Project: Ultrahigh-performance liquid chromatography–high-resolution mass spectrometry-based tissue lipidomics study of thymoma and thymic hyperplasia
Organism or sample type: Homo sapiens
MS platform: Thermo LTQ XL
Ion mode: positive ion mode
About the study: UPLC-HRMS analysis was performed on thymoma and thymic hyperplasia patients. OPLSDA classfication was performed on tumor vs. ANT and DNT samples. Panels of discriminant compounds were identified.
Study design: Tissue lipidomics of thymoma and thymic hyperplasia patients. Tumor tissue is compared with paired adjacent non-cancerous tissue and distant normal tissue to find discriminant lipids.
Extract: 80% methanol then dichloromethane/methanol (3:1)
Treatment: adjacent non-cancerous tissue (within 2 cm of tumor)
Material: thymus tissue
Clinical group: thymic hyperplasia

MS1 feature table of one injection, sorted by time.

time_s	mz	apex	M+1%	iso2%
564	650.534	1.4e4	40	-
564	906.939	8.7e3	-	-
564	744.525	5.9e3	-	-
564	744.629	4.2e3	-	-
564	181.102	3.8e3	-	-
564	384.324	3.6e3	-	-
564	1185.044	3.0e3	75	-
564	386.360	2.9e3	-	-
565	795.608	2.5e4	19	-
565	778.574	1.7e4	46	-
565	766.534	5.7e3	46	-
565	338.320	4.5e3	-	-
565	142.026	3.3e3	-	-
566	678.566	1.3e4	-	-
566	198.281	1.0e4	-	-
566	428.392	3.6e3	-	-
566	603.501	3.3e3	-	-
567	338.323	4.2e3	-	-
567	821.622	3.4e3	-	-
568	429.393	1.4e4	-	-
568	675.676	6.2e3	-	-
568	274.018	3.0e3	-	-
569	791.561	8.8e3	-	-
569	772.611	6.4e3	-	-
569	679.569	5.2e3	-	-
569	384.373	4.4e3	-	-
569	664.455	3.0e3	-	-
569	603.511	2.9e3	-	-
570	820.619	5.0e3	-	-
570	338.335	4.0e3	-	-
570	384.385	2.9e3	-	-
571	775.603	2.4e4	23	-
571	429.433	4.3e3	-	-
571	178.037	3.5e3	-	-
571	299.306	3.1e3	-	-
572	385.341	5.1e3	-	-
572	286.238	3.2e3	-	-
572	786.547	2.9e3	-	-
573	338.332	7.1e3	-	-
574	384.324	4.0e3	-	-
574	139.123	3.6e3	-	-
574	344.228	3.1e3	-	-
575	193.974	4.2e3	-	-
575	130.122	3.5e3	-	-
576	824.614	4.8e3	-	-
577	704.581	1.5e4	-	-
577	100.075	4.3e3	-	-
577	300.202	2.9e3	-	-
578	676.550	1.3e4	37	-
578	198.282	9.3e3	-	-
578	116.081	6.4e3	-	-
579	452.384	8.5e3	-	-
579	385.343	5.0e3	-	-
579	200.157	3.5e3	-	-
579	611.185	3.2e3	-	-
580	172.064	4.1e3	-	-
580	429.449	3.4e3	-	-
581	466.497	1.1e4	-	-
581	384.373	3.2e3	-	-
582	705.585	7.4e3	-	-
582	134.987	5.7e3	-	-
583	746.569	7.0e3	-	-
583	787.628	3.6e3	-	-
583	338.318	3.0e3	-	-
584	429.383	6.5e3	-	-
584	754.576	4.6e3	-	-
584	662.571	4.5e3	46	-
585	634.539	1.4e4	-	-
585	209.097	3.5e3	-	-
586	384.337	1.3e4	-	-
587	352.321	3.5e3	-	-
588	384.338	1.7e4	-	-
588	198.281	9.2e3	-	-
588	384.366	6.0e3	-	-
588	384.326	4.3e3	-	-
588	339.337	3.8e3	-	-
588	430.419	3.4e3	-	-
588	312.363	3.2e3	-	-
589	596.596	6.7e3	-	-
589	589.478	4.0e3	-	-
589	516.425	3.1e3	-	-
589	760.566	2.9e3	-	-
590	796.621	4.7e4	37	13
590	660.555	1.4e4	47	-
590	688.586	4.8e3	-	-
590	823.639	4.1e3	-	-
591	584.524	2.1e4	41	-
591	612.555	1.2e4	42	-
591	966.110	3.2e3	-	-
592	429.395	1.3e4	24	-
592	198.277	8.8e3	-	-
592	139.123	7.7e3	-	-
592	650.534	7.4e3	-	-
592	385.341	5.1e3	-	-
592	698.591	4.4e3	-	-
592	178.159	2.9e3	-	-
593	822.636	7.6e3	-	-
593	686.570	3.1e3	-	-
595	775.616	3.0e3	-	-
596	688.205	2.9e3	-	-
